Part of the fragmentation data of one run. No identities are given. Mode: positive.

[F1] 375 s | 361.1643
#m/z, Abund
105.0703, 7
107.0857, 8
157.1014, 10
171.1173, 8
209.1334, 8
255.1375, 9
269.1540, 15
297.1490, 17
301.1442, 8
315.1593, 21
325.1440, 12
343.1541, 25
343.1918, 10
361.1634, 100

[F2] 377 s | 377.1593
#m/z, Abund
107.0859, 11
205.1345, 17
225.1273, 13
267.1383, 14
271.1333, 13
285.1487, 12
313.1436, 18
313.1801, 11
331.1543, 23
341.1375, 12
341.1751, 14
359.1481, 26
359.1863, 20
377.1576, 100

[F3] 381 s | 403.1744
#m/z, Abund
81.0707, 7
93.0704, 8
109.1014, 7
133.1014, 6
158.0273, 8
214.0897, 10
231.1176, 10
311.1646, 6
329.1867, 7
339.1594, 6
367.1483, 6
385.1630, 12
385.2062, 7
403.1734, 100

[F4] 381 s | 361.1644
#m/z, Abund
119.0858, 8
173.0962, 8
197.1319, 8
241.1225, 8
255.1384, 12
269.1540, 11
279.1389, 8
283.1332, 8
297.1491, 13
315.1598, 17
325.1437, 11
343.1546, 27
343.1920, 8
361.1634, 100

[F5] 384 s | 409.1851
#m/z, Abund
81.0706, 31
95.0497, 30
107.0861, 38
109.0654, 34
133.1012, 30
171.1163, 31
285.1488, 37
327.1597, 48
345.1699, 44
373.1643, 55
374.1659, 47
391.1757, 47
392.1787, 36
409.1822, 100

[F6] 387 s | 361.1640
#m/z, Abund
107.0859, 9
109.0652, 9
121.1014, 8
171.1165, 9
241.1222, 9
255.1376, 12
269.1541, 12
279.1385, 10
297.1488, 19
315.1596, 20
325.1438, 14
343.1541, 28
343.1917, 11
361.1634, 100

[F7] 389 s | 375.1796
#m/z, Abund
93.0702, 10
105.0701, 10
107.0861, 13
157.1013, 12
171.1170, 13
183.1176, 11
283.1693, 12
297.1486, 10
311.1641, 15
315.1595, 12
329.1747, 14
357.1320, 13
357.1702, 26
375.1789, 100

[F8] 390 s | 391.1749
#m/z, Abund
119.0858, 13
149.0235, 98
157.1015, 12
161.0960, 11
173.0968, 10
267.1387, 10
281.1537, 12
327.1595, 15
345.1703, 12
355.1559, 14
355.1906, 13
373.1647, 23
373.2017, 13
391.1736, 100

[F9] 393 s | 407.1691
#m/z, Abund
93.0704, 5
105.0703, 6
107.0861, 6
123.0805, 7
159.1170, 5
261.1100, 14
325.1790, 6
343.1564, 6
343.1904, 8
371.1454, 7
371.1867, 8
389.1513, 10
389.2023, 11
407.1648, 100

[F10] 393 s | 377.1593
#m/z, Abund
171.1169, 17
197.1326, 30
213.1273, 20
215.1431, 21
239.1437, 16
257.1539, 17
257.1900, 26
299.1973, 16
313.1798, 21
331.1543, 18
341.1752, 20
359.1482, 29
359.1858, 25
377.1573, 100

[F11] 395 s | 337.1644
#m/z, Abund
119.0858, 37
121.1014, 33
159.1167, 32
171.1168, 38
213.1275, 36
231.1382, 41
245.1538, 45
259.1331, 32
273.1487, 75
291.1592, 50
301.1435, 55
319.1541, 83
319.1906, 33
337.1635, 100

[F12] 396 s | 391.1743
#m/z, Abund
107.0861, 9
149.0234, 81
157.1019, 9
159.1169, 9
171.1169, 9
173.0962, 9
267.1385, 10
309.1491, 8
327.1593, 15
345.1707, 12
355.1540, 11
373.1646, 19
373.2073, 9
391.1734, 100

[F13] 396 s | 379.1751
#m/z, Abund
107.0859, 22
109.0650, 23
133.1012, 22
157.1011, 24
255.1377, 26
269.1536, 29
273.1487, 22
297.1485, 29
315.1590, 51
333.1696, 26
343.1540, 46
361.1640, 53
362.1649, 28
379.1734, 100

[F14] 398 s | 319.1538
#m/z, Abund
107.0859, 18
151.0753, 19
157.1011, 22
159.1167, 19
171.1167, 22
213.1272, 21
227.1427, 19
255.1380, 30
259.1325, 21
273.1486, 39
283.1332, 19
301.1434, 41
301.1799, 28
319.1530, 100

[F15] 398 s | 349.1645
#m/z, Abund
107.0859, 20
157.1012, 20
159.1171, 20
171.1167, 19
229.1229, 19
243.1375, 19
257.1536, 27
285.1489, 40
303.1593, 39
313.1435, 21
313.1798, 27
331.1540, 46
331.1908, 34
349.1635, 100

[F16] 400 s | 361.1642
#m/z, Abund
119.0858, 8
133.1011, 8
145.1014, 8
171.1169, 9
255.1380, 13
269.1541, 15
297.1490, 18
301.1435, 8
315.1595, 22
325.1440, 12
325.1803, 8
343.1541, 30
343.1920, 10
361.1632, 100

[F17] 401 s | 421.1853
#m/z, Abund
95.0860, 15
105.0703, 18
107.0858, 16
109.0650, 15
123.0807, 17
145.1009, 19
161.0965, 14
173.0956, 15
339.1582, 18
357.1681, 21
375.1807, 17
385.1617, 25
403.1690, 27
421.1842, 100

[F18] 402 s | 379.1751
#m/z, Abund
159.1167, 22
187.1120, 23
213.1277, 23
255.1383, 25
269.1541, 24
297.1486, 26
301.1437, 22
315.1593, 41
333.1690, 31
343.1539, 40
344.1553, 23
361.1649, 53
362.1641, 25
379.1735, 100

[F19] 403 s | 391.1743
#m/z, Abund
135.0806, 10
145.1010, 11
149.0234, 94
157.1016, 10
171.1168, 9
281.1538, 11
299.1648, 10
327.1592, 14
345.1698, 12
355.1537, 13
355.1911, 9
373.1608, 22
373.2055, 12
391.1733, 100

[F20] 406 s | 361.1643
#m/z, Abund
107.0859, 9
119.0857, 8
145.1015, 9
157.1012, 9
251.1443, 9
255.1380, 14
269.1545, 13
283.1334, 9
297.1485, 14
315.1596, 19
325.1437, 10
343.1542, 26
343.1924, 11
361.1632, 100

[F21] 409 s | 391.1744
#m/z, Abund
105.0700, 10
107.0861, 10
109.0651, 11
119.0857, 11
149.0234, 94
167.0343, 9
299.1640, 9
327.1595, 15
327.1969, 10
345.1707, 13
355.1533, 10
373.1613, 20
373.2035, 14
391.1731, 100

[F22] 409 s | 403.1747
#m/z, Abund
105.0704, 7
109.0650, 8
119.0859, 8
123.0810, 7
129.0184, 7
163.0755, 10
164.0790, 8
171.1168, 7
339.1583, 8
339.1964, 8
341.1732, 7
385.1631, 14
385.2036, 10
403.1733, 100

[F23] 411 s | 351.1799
#m/z, Abund
107.0859, 46
109.0651, 33
119.0858, 42
121.1015, 37
145.1014, 34
159.1171, 33
171.1167, 39
245.1536, 41
269.1543, 41
287.1645, 74
305.1750, 37
315.1597, 62
333.1700, 84
351.1792, 100

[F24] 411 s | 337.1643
#m/z, Abund
145.1012, 42
171.1168, 45
173.1326, 42
231.1382, 41
245.1535, 44
255.1374, 40
259.1332, 60
273.1488, 85
291.1597, 60
301.1436, 61
302.1467, 45
319.1543, 99
320.1572, 60
337.1631, 100

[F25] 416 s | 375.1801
#m/z, Abund
107.0860, 9
119.0858, 10
133.1013, 9
157.1013, 11
171.1172, 10
269.1543, 9
283.1691, 9
311.1646, 15
315.1604, 9
329.1754, 14
339.1583, 11
357.1698, 26
357.2065, 9
375.1786, 100

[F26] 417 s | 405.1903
#m/z, Abund
81.0704, 10
95.0859, 12
105.0702, 10
107.0860, 13
109.0653, 13
119.0855, 11
121.1013, 10
133.1014, 11
157.1014, 10
341.1747, 13
359.1855, 13
369.1680, 15
387.1801, 23
405.1886, 100

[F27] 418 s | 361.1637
#m/z, Abund
95.0861, 8
119.0859, 8
171.1172, 8
241.1226, 8
255.1383, 10
269.1540, 10
297.1486, 13
301.1438, 7
302.2321, 10
315.1593, 14
325.1434, 9
343.1534, 20
343.1913, 14
361.1625, 100

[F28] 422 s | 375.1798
#m/z, Abund
107.0860, 9
119.0855, 8
121.1014, 8
133.1010, 8
145.1013, 8
157.1011, 10
159.1171, 8
269.1544, 10
311.1643, 12
329.1754, 15
339.1590, 11
357.1705, 23
357.2101, 8
375.1788, 100

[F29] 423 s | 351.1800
#m/z, Abund
101.0602, 100
107.0860, 40
119.0860, 31
121.1013, 31
133.1013, 34
159.1169, 36
171.1172, 32
269.1542, 35
287.1647, 63
315.1595, 52
315.1964, 34
333.1701, 82
333.2065, 32
351.1789, 90

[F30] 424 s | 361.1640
#m/z, Abund
119.0857, 8
135.0805, 8
159.1166, 8
171.1165, 11
189.1400, 8
255.1383, 12
269.1552, 10
297.1490, 16
297.1851, 8
315.1593, 14
325.1428, 10
343.1537, 21
343.1914, 15
361.1630, 100

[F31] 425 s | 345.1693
#m/z, Abund
81.0706, 9
95.0860, 8
107.0860, 9
145.1013, 8
157.1013, 9
171.1167, 9
197.1329, 8
239.1423, 9
267.1368, 8
281.1539, 16
285.1483, 8
299.1647, 17
327.1592, 23
345.1684, 100

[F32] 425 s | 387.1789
#m/z, Abund
81.0705, 7
95.0859, 5
107.0857, 7
131.0857, 6
135.0806, 6
143.0855, 5
161.0964, 6
173.0965, 5
211.1483, 5
295.1689, 6
323.1644, 6
341.1745, 8
369.1693, 13
387.1791, 100

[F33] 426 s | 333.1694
#m/z, Abund
105.0703, 16
107.0859, 20
119.0859, 16
145.1011, 20
157.1013, 21
171.1168, 19
185.1326, 17
227.1422, 17
241.1588, 16
269.1541, 34
287.1645, 30
315.1593, 39
315.1959, 25
333.1687, 100

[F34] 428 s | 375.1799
#m/z, Abund
95.0859, 8
157.1013, 7
171.1166, 8
209.1330, 6
251.1433, 7
269.1539, 9
283.1698, 7
311.1646, 11
315.1598, 8
329.1755, 12
339.1604, 8
357.1697, 20
357.2080, 9
375.1790, 100

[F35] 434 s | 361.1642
#m/z, Abund
105.0702, 9
145.1012, 9
157.1012, 10
241.1223, 8
255.1378, 10
269.1534, 11
297.1490, 17
297.1851, 10
301.1437, 9
315.1596, 14
325.1758, 9
343.1541, 22
343.1908, 16
361.1628, 100

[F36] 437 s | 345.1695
#m/z, Abund
83.0497, 15
111.0445, 21
119.0859, 7
127.0756, 7
129.0547, 11
155.0703, 100
157.1010, 7
171.1166, 7
173.0811, 69
217.1066, 27
281.1560, 9
299.1665, 14
327.1616, 16
345.1666, 89

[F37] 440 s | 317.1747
#m/z, Abund
105.0704, 17
107.0861, 19
119.0858, 21
145.1012, 21
157.1011, 21
171.1167, 17
183.1167, 16
229.1335, 27
271.1700, 22
281.1902, 23
299.1312, 17
299.1646, 35
299.2005, 17
317.1723, 100

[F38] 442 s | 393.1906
#m/z, Abund
81.0705, 29
93.0703, 27
95.0861, 30
107.0857, 31
121.1013, 29
133.1014, 33
159.1170, 30
171.1168, 30
329.1745, 29
357.1666, 33
358.1733, 26
375.1780, 31
376.1823, 27
393.1871, 100

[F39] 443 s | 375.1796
#m/z, Abund
105.0703, 7
107.0859, 8
121.1017, 7
143.0858, 8
145.1012, 9
157.1016, 8
171.1160, 8
203.1544, 11
297.1493, 8
311.1646, 13
329.1751, 14
357.1689, 18
357.2064, 10
375.1783, 100

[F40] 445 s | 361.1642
#m/z, Abund
95.0860, 9
105.0703, 9
107.0859, 9
119.0858, 9
157.1011, 9
255.1381, 9
297.1488, 11
297.1850, 10
315.1586, 12
325.1439, 9
325.1797, 11
343.1534, 18
343.1914, 13
361.1625, 100

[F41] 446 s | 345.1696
#m/z, Abund
83.0498, 8
107.0863, 8
111.0443, 14
119.0859, 9
145.1013, 9
155.0704, 48
157.1009, 8
173.0812, 39
217.1073, 16
281.1542, 14
285.1493, 10
299.1650, 16
327.1594, 27
345.1670, 100

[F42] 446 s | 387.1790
#m/z, Abund
93.0704, 6
95.0861, 8
105.0704, 6
107.0862, 7
109.0650, 6
119.0858, 7
121.1015, 5
145.1013, 6
147.0804, 5
295.1703, 6
323.1642, 6
341.1743, 5
369.1675, 12
387.1784, 100

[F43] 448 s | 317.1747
#m/z, Abund
107.0858, 14
119.0856, 16
145.1013, 14
147.1167, 12
157.1013, 14
159.1170, 14
171.1169, 15
183.1165, 12
197.1320, 13
271.1699, 16
281.1905, 21
299.1649, 25
299.2014, 14
317.1715, 100

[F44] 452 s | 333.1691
#m/z, Abund
81.0705, 21
95.0860, 21
107.0860, 24
119.0858, 22
133.1011, 19
145.1013, 24
157.1008, 21
171.1166, 23
269.1541, 26
273.1487, 21
287.1646, 37
315.1591, 47
315.1957, 35
333.1685, 100

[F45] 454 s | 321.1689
#m/z, Abund
91.0548, 26
119.0861, 23
133.1009, 20
145.1014, 23
157.1013, 20
159.1170, 21
243.1386, 28
257.1538, 37
261.1489, 22
275.1647, 32
285.1490, 26
303.1594, 47
303.1958, 21
321.1682, 100

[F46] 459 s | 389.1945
#m/z, Abund
93.0705, 9
107.0859, 11
119.0860, 7
133.1014, 8
145.1017, 8
149.0965, 7
157.1015, 9
159.1172, 7
307.1694, 8
325.1810, 11
343.1907, 9
353.1751, 9
371.1851, 18
389.1942, 100

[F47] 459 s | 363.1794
#m/z, Abund
81.0705, 17
95.0860, 19
107.0859, 21
119.0859, 17
133.1010, 19
157.1010, 21
257.1543, 17
271.1697, 23
285.1493, 17
299.1648, 41
317.1749, 33
327.1589, 27
345.1701, 58
363.1787, 100

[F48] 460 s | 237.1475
#m/z, Abund
95.0860, 16
105.0340, 21
107.0860, 18
115.0757, 15
121.1015, 18
135.1168, 16
159.1169, 18
163.0755, 18
173.1327, 23
177.1279, 18
191.1430, 18
192.1383, 18
219.1382, 43
237.1477, 100

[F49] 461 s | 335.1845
#m/z, Abund
95.0859, 36
107.0860, 29
109.1015, 26
119.0858, 31
133.1017, 26
157.1012, 28
159.1165, 32
257.1536, 29
271.1696, 37
289.1801, 27
317.1382, 26
317.1748, 52
317.2118, 39
335.1842, 100

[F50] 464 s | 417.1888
#m/z, Abund
81.0704, 16
93.0705, 12
95.0498, 12
95.0861, 12
105.0705, 11
107.0858, 14
109.1017, 11
119.0860, 11
121.1014, 11
145.1013, 14
157.1013, 12
399.1776, 16
399.2224, 19
417.1885, 100

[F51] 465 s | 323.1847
#m/z, Abund
95.0861, 29
119.0859, 22
123.0807, 25
133.1013, 30
145.1013, 31
147.1171, 23
157.1013, 24
159.1170, 26
245.1535, 28
259.1680, 31
277.1800, 22
287.1647, 25
305.1750, 48
323.1843, 100

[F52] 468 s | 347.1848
#m/z, Abund
95.0860, 13
107.0860, 15
119.0858, 13
133.1011, 14
135.0801, 13
145.1014, 14
171.1173, 17
283.1695, 20
287.1646, 14
301.1802, 27
311.1643, 16
329.1373, 13
329.1749, 36
347.1839, 100

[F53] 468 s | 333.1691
#m/z, Abund
95.0860, 21
107.0856, 19
109.1013, 19
119.0861, 19
121.1014, 19
133.1011, 19
145.1012, 21
157.1011, 20
171.1170, 23
269.1539, 23
287.1644, 40
315.1590, 35
315.1959, 35
333.1684, 100

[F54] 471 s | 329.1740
#m/z, Abund
81.0704, 10
85.0289, 16
93.0704, 11
107.0858, 10
119.0858, 9
131.0860, 10
133.1014, 9
145.1013, 8
159.1166, 9
183.1171, 9
269.1541, 12
283.1697, 16
311.1647, 20
329.1737, 100

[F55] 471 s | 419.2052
#m/z, Abund
93.0703, 32
95.0861, 26
107.0862, 21
109.0654, 25
109.1016, 20
119.0858, 25
121.1017, 24
123.0808, 24
145.1013, 20
161.0964, 20
355.1916, 23
383.1860, 22
401.1947, 23
419.2053, 100

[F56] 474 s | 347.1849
#m/z, Abund
95.0860, 13
107.0858, 14
119.0859, 16
133.1014, 12
145.1013, 15
159.1172, 13
171.1167, 14
255.1752, 13
269.1537, 18
283.1694, 23
301.1802, 25
311.1644, 16
329.1748, 48
347.1838, 100

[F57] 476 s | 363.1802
#m/z, Abund
81.0706, 18
107.0859, 18
119.0860, 19
145.1015, 18
157.1014, 22
171.1171, 21
251.0658, 24
271.1697, 23
299.1639, 34
317.1753, 28
327.1591, 27
345.1696, 35
345.2064, 19
363.1789, 100

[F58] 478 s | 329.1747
#m/z, Abund
81.0705, 11
83.0497, 9
85.0290, 14
93.0702, 9
107.0860, 10
131.0858, 8
157.1015, 10
159.1167, 11
171.1172, 8
199.1121, 8
269.1539, 8
283.1693, 15
311.1643, 21
329.1736, 100

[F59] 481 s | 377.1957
#m/z, Abund
95.0860, 17
107.0858, 22
133.1012, 23
145.1013, 21
159.1172, 18
171.1167, 19
197.1332, 19
239.1436, 17
313.1798, 25
331.1918, 15
341.1741, 20
359.1855, 32
359.2231, 16
377.1931, 100

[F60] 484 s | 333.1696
#m/z, Abund
107.0861, 29
119.0857, 25
145.1011, 25
159.1167, 28
171.1173, 31
213.1276, 26
277.2355, 36
287.1647, 28
287.2010, 22
295.2469, 24
297.1853, 28
315.1595, 35
315.1959, 46
333.1686, 100

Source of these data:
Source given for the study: environmental samples
Instrument: Q Exactive
Preparation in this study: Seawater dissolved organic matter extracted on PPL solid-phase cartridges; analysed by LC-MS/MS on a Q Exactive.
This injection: material: seawater dissolved organic matter (PPL extract); extract: PPL solid phase extraction; setting: coastal survey (MBHUI)
Data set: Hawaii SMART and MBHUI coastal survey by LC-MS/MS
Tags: DOM, Hawaii, Non-targeted LC-MS/MS
Accession: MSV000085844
